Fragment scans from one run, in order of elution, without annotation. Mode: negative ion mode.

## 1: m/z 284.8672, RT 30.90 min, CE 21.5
70.991 11; 112.985 5; 158.889 10; 252.877 100

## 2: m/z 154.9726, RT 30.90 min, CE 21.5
58.990 11; 60.986 27; 68.994 19; 112.984 100

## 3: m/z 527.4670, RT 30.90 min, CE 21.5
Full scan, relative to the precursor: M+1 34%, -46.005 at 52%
67.886 2; 71.943 1; 91.020 3; 93.016 3; 112.984 2; 115.919 2; 197.923 2; 199.850 2; 212.911 11; 215.935 3; 241.913 12; 281.853 2; 297.849 2; 325.844 3; 370.288 2; 374.851 2; 388.726 2; 435.420 6; 527.467 100

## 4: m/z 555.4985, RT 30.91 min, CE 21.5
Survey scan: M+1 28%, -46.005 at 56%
70.047 3; 70.051 15; 91.021 3; 93.017 2; 198.945 2; 463.453 8; 555.498 100

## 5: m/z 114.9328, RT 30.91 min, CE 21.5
68.994 100; 71.012 9; 71.062 7; 71.067 9; 71.070 6; 97.930 6; 99.924 32; 114.933 68

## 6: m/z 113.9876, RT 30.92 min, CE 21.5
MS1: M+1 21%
59.049 6; 68.994 100; 69.998 78; 70.075 6; 113.987 16

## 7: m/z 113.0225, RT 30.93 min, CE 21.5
68.994 100

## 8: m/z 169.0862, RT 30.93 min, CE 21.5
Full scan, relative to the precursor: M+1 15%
71.049 7; 81.032 5; 86.074 5; 97.064 11; 123.879 4; 125.059 16; 125.096 100; 134.864 7; 134.894 6; 169.086 57

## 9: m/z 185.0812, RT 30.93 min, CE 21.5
97.064 9; 123.080 7; 125.096 24; 140.899 68; 141.090 58; 148.864 9; 156.894 100; 185.082 49

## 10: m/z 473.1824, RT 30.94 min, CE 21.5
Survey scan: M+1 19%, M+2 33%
68.994 8; 71.062 10; 71.067 10; 71.070 7; 112.984 100; 234.248 5; 304.265 4; 337.750 5; 462.439 5

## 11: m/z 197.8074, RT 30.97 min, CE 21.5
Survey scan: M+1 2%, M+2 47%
101.979 1; 103.975 4; 112.984 3; 160.841 10; 162.838 26; 197.807 100

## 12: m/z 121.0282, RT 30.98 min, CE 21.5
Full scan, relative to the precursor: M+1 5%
61.987 3; 71.045 7; 71.049 4; 94.028 4; 121.028 100

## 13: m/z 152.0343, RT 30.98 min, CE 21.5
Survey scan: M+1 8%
85.892 2; 108.044 5; 108.992 2; 111.056 2; 122.036 6; 127.013 2; 152.034 100

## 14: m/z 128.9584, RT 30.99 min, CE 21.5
53.012 15; 61.987 17; 83.103 13; 85.028 100; 101.023 24

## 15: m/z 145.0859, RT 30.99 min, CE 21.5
83.049 19; 99.080 13; 99.924 8; 100.932 37; 101.059 20; 115.919 100; 116.919 11; 116.927 5; 145.086 18

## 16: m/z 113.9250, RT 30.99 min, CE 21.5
59.049 6; 68.994 100; 69.998 85; 113.925 15

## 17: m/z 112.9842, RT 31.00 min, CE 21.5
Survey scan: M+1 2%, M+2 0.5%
68.994 100; 112.984 9

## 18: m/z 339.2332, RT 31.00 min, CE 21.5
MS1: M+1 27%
163.112 4; 339.233 100

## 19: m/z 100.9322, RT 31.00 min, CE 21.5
57.033 2; 61.893 2; 100.932 100

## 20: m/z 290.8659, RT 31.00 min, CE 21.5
164.888 12; 258.876 100

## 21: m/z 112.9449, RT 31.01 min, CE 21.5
68.994 100

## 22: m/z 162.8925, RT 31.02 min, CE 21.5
53.031 1; 65.046 2; 71.012 2; 71.061 5; 71.067 4; 71.070 3; 118.991 7; 119.049 6; 162.893 100

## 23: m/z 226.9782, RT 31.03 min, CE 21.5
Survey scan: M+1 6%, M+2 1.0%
68.994 7; 112.984 100

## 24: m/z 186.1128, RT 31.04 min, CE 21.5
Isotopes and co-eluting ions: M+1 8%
59.012 3; 99.924 4; 115.919 4; 125.096 60; 142.897 11; 148.864 3; 158.892 22; 186.113 100

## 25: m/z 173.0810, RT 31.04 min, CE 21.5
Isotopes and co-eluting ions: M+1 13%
57.033 4; 59.012 9; 76.957 5; 78.953 8; 91.879 3; 99.924 4; 111.080 55; 112.984 18; 127.112 4; 129.091 6; 129.878 5; 156.894 4; 173.081 100

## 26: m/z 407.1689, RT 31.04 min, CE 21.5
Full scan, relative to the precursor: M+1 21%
68.994 5; 112.984 100

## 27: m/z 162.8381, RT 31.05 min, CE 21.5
71.064 7; 71.068 4; 71.071 2; 91.021 3; 118.991 7; 119.049 7; 129.100 2; 162.838 100

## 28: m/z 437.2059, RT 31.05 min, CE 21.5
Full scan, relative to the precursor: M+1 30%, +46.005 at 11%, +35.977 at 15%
68.922 16; 68.994 10; 112.984 100

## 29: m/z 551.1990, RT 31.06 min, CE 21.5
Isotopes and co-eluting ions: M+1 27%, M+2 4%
68.994 11; 112.984 100

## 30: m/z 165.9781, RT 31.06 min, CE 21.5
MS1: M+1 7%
58.062 1; 62.992 1; 122.024 1; 165.978 100

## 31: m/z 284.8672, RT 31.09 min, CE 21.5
112.984 6; 158.889 9; 252.877 100

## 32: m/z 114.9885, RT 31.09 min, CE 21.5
68.994 100; 71.012 12; 97.930 9; 99.924 38; 114.988 11

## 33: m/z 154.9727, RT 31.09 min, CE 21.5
58.990 10; 60.986 29; 68.994 19; 112.984 100

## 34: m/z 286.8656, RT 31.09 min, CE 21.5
112.984 12; 160.888 11; 254.875 100; 255.878 4

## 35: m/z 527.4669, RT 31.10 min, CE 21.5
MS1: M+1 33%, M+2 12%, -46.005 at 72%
56.906 1; 71.062 2; 71.067 3; 71.070 3; 91.021 3; 93.017 1; 95.090 1; 112.984 3; 115.919 3; 180.879 1; 197.922 2; 199.850 3; 212.911 10; 215.933 3; 241.913 10; 281.855 1; 297.850 1; 325.845 2; 360.710 1; 383.798 2; 435.422 4; 527.467 100

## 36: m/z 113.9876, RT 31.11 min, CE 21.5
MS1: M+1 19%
59.049 5; 68.994 100; 69.998 83; 70.072 9; 113.988 17

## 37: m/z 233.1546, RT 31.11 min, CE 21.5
100.924 2; 112.984 12; 137.004 2; 138.999 40; 157.884 3; 158.883 2; 158.893 2; 159.893 4; 163.879 2; 176.942 4; 188.942 12; 189.940 2; 200.865 6; 200.940 13; 201.864 4; 201.940 13; 215.155 2; 233.155 100

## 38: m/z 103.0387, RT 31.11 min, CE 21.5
57.033 100; 59.012 7; 59.049 24; 100.924 6; 103.039 23

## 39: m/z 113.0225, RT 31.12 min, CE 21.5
68.994 100

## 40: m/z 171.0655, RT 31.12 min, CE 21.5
68.994 10; 74.960 31; 76.956 46; 102.955 9; 112.984 100; 117.007 6; 127.075 82; 127.112 9; 171.066 48

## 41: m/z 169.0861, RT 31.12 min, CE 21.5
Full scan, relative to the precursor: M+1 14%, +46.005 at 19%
70.887 27; 71.049 9; 97.065 11; 125.059 12; 125.096 100; 134.864 5; 134.893 7; 169.086 57

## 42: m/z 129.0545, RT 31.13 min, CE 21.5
61.987 32; 70.900 34; 70.904 92; 85.028 100; 94.929 19; 101.023 32; 118.861 18; 129.054 35

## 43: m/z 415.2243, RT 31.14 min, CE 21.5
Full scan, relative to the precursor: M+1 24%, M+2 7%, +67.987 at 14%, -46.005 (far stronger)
59.976 61; 91.928 56; 112.984 87; 183.044 51; 212.910 100

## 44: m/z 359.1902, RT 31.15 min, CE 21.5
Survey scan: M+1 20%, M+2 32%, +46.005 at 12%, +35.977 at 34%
112.985 47; 150.090 22; 233.165 100; 295.182 50; 359.188 20

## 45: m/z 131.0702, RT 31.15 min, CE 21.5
59.012 21; 85.064 34; 87.044 100; 99.924 31; 113.925 34; 131.070 61

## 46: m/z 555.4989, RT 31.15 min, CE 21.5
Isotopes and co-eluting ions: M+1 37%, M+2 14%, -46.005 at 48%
52.426 2; 61.724 5; 70.480 11; 91.020 2; 110.352 1; 463.451 5; 555.498 100

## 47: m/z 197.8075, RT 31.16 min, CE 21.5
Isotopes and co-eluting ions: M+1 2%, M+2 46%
61.987 1; 103.975 5; 112.984 3; 160.841 10; 162.838 25; 197.807 100

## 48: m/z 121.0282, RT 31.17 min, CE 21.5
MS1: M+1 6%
60.973 2; 94.028 3; 121.028 100

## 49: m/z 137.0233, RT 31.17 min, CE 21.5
59.002 6; 93.033 100; 93.045 14; 108.021 17; 137.023 97

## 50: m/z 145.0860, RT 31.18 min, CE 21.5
71.045 7; 71.049 5; 83.049 16; 99.080 11; 99.924 5; 100.932 43; 101.059 25; 101.932 5; 115.919 100; 116.919 11; 145.086 16

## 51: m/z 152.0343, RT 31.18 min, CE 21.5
92.972 2; 108.045 3; 122.036 4; 126.847 2; 152.034 100

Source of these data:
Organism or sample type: Solanum lycopersicum
Instrument: Thermo Q Exactive Plus Orbitrap
Method: C30 reversed phase, negative mode
Strain: Moneymaker
Material: roots
Treatment: control (no waterlogging)
Extract: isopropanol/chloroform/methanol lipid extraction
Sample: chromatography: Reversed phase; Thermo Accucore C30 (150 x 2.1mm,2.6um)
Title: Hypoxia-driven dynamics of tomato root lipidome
